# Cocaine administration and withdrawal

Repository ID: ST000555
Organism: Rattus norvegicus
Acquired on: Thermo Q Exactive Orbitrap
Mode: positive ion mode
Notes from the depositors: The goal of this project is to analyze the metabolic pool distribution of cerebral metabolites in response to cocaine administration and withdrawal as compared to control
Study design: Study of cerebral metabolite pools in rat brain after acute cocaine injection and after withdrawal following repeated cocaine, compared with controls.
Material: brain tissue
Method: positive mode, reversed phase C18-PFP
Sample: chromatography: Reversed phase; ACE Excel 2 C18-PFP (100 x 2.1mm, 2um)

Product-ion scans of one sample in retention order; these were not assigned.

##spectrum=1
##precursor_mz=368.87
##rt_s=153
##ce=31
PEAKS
185.17  82
219.09  17
252.88  9
280.95  19
285.19  17
286.19  10
294.05  12
297.12  20
299.26  23
310.18  14
311.19  11
322.13  19
324.31  41
326.07  15
327.28  25
336.24  16
338.19  52
339.13  100
340.15  37
341.14  28
342.28  12
350.06  36
351.08  36
352.13  10
355.38  15
360.31  32
361.24  57
368.62  17

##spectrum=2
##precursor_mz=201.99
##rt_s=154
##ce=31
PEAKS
81.17  4
102.07  4
103.08  5
109.12  5
110.11  5
111.14  7
113.09  4
114.23  4
127.22  8
128.97  15
142.13  10
143.20  100
144.22  10
145.23  4
153.19  7
155.15  16
156.11  19
157.07  10
159.05  20
160.13  9
169.15  4
173.35  9
174.21  8
175.04  5
183.16  42
184.13  52
185.15  23
202.08  6

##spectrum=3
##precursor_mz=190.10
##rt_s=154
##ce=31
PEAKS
144.15  7
162.10  2
172.02  100
173.00  9
190.07  23

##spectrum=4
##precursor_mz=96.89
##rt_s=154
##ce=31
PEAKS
55.49  10
69.24  76
79.09  100
79.98  13
82.48  9

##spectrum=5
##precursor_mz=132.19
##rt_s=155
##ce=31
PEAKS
86.13  100

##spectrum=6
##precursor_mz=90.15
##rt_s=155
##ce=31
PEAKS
57.91  1
59.11  1
60.39  5
61.38  31
62.01  58
72.07  100
73.11  11
90.13  2

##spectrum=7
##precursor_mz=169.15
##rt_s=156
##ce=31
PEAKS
150.18  18
151.14  100
152.14  2

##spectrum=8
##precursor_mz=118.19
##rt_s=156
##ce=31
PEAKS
72.10  100

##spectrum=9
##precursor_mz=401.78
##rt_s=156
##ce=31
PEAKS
218.15  12
221.25  16
251.14  11
261.38  17
270.16  10
301.34  18
313.32  11
315.15  12
316.22  15
317.90  15
330.24  38
341.22  13
342.19  15
344.18  21
344.95  18
349.46  14
355.37  26
356.76  38
358.19  13
359.39  18
373.30  34
374.35  19
377.76  13
383.33  85
384.06  100
385.01  37
385.94  15
391.74  27

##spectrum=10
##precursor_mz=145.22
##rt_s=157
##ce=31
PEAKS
85.11  100
86.10  6
98.11  1
99.15  4
103.12  5
127.06  50

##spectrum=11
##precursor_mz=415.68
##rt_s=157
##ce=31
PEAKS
273.40  12
327.09  23
329.22  15
330.28  14
331.44  12
342.25  15
343.04  18
355.28  53
356.12  92
357.68  17
367.24  16
369.39  14
371.92  17
377.93  15
379.65  22
385.28  47
387.24  30
388.13  13
394.71  15
396.35  42
397.21  76
398.24  100
399.12  60
400.31  28
401.31  36
405.80  22
406.70  14
407.57  30

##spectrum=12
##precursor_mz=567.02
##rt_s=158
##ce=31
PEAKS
177.16  6
205.04  6
206.20  1
333.16  6
443.21  1
483.77  2
506.78  2
510.89  3
511.59  100
515.80  14
516.47  2
548.13  3
549.25  2
553.45  1
558.01  7

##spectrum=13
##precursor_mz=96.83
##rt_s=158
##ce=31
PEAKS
55.19  4
56.26  5
67.97  43
69.01  100
78.65  13
79.26  77

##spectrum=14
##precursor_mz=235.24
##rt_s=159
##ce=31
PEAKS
86.14  100
87.21  5

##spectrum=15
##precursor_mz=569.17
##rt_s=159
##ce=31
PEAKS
176.18  2
223.12  100
224.16  12
405.27  2
410.38  2
411.22  1
434.57  1
447.17  6
448.33  2
459.86  1
482.02  1
507.88  3
510.93  17
511.92  1
513.89  2
516.82  12
517.74  2
523.87  1
529.97  2
535.87  15
536.58  1
539.34  2
546.17  7
547.40  2
548.46  4
556.34  2
556.98  10
557.70  4

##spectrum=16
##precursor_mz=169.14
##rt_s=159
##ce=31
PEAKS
150.13  30
151.08  100
152.20  2

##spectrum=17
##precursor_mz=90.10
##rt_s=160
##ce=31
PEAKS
56.55  1
60.69  12
61.82  83
72.11  100
73.20  12
90.17  3

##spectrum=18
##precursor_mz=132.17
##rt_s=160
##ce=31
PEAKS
86.17  100

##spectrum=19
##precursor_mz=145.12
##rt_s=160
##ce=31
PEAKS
85.13  100
86.13  6
99.12  3
103.19  4
127.06  47

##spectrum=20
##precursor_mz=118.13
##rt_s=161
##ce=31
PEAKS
72.10  100

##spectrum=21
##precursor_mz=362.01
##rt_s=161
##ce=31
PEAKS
344.12  100

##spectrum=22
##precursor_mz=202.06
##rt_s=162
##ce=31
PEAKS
154.18  5
155.09  24
156.08  100
157.05  4
184.01  3
184.98  10

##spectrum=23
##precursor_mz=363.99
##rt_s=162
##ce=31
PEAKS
345.17  52
346.09  100

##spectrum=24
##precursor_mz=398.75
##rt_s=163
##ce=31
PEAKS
180.10  17
196.42  19
199.31  14
200.19  13
203.12  25
223.20  14
246.06  17
289.86  13
296.18  16
297.18  23
313.06  20
324.15  13
333.40  13
334.20  15
339.27  25
341.25  47
342.24  22
343.44  24
354.29  100
369.36  34
370.32  17
371.24  20
372.03  28
373.01  16
380.08  77
381.18  46
382.20  67
388.95  20

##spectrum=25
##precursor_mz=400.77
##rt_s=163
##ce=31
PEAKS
154.14  9
155.41  1
156.18  9
183.05  2
200.03  100
201.19  9
202.11  88
221.08  1
246.13  1
328.26  1
341.21  2
342.18  1
354.14  1
382.41  3
383.23  3
384.25  1

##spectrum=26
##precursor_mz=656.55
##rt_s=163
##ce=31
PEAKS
217.15  2
245.07  4
416.24  3
518.29  3
528.18  3
535.09  2
545.16  2
546.09  2
563.14  6
566.93  2
569.33  5
587.11  2
591.23  5
595.08  8
595.76  17
597.83  2
612.41  2
623.25  5
623.91  2
627.74  4
630.19  4
636.68  5
638.76  5
643.12  11
644.16  7
644.94  100
647.41  8
648.16  2

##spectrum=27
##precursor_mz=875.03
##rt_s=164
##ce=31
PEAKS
500.23  17
518.28  13
528.20  15
563.20  18
606.48  13
663.86  41
664.60  20
673.29  21
674.28  21
691.34  21
720.76  38
781.78  14
787.72  21
789.36  17
793.51  83
817.31  31
823.11  100
823.87  55
828.85  16
829.54  17
830.68  47
836.54  65
837.36  14
848.40  18
853.24  45
857.02  18
863.04  97
863.82  20

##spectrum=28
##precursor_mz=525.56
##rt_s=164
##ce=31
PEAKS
156.20  4
181.15  5
199.03  3
217.06  12
245.08  27
319.22  5
323.24  2
346.50  3
359.21  3
416.25  5
427.14  11
469.49  4
473.02  3
476.50  13
479.54  5
483.84  100
484.95  2
495.44  4
498.77  2
500.29  4
502.43  5
504.37  2
510.88  2
511.49  82
512.46  3
514.69  29
515.62  23
518.08  3

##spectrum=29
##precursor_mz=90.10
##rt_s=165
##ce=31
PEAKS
59.35  2
60.93  22
61.93  98
71.55  6
72.15  100
73.23  8
90.16  4

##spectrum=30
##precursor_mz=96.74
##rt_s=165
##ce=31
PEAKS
53.24  3
55.12  34
56.19  3
64.31  14
67.15  9
68.05  5
69.25  100
79.12  49
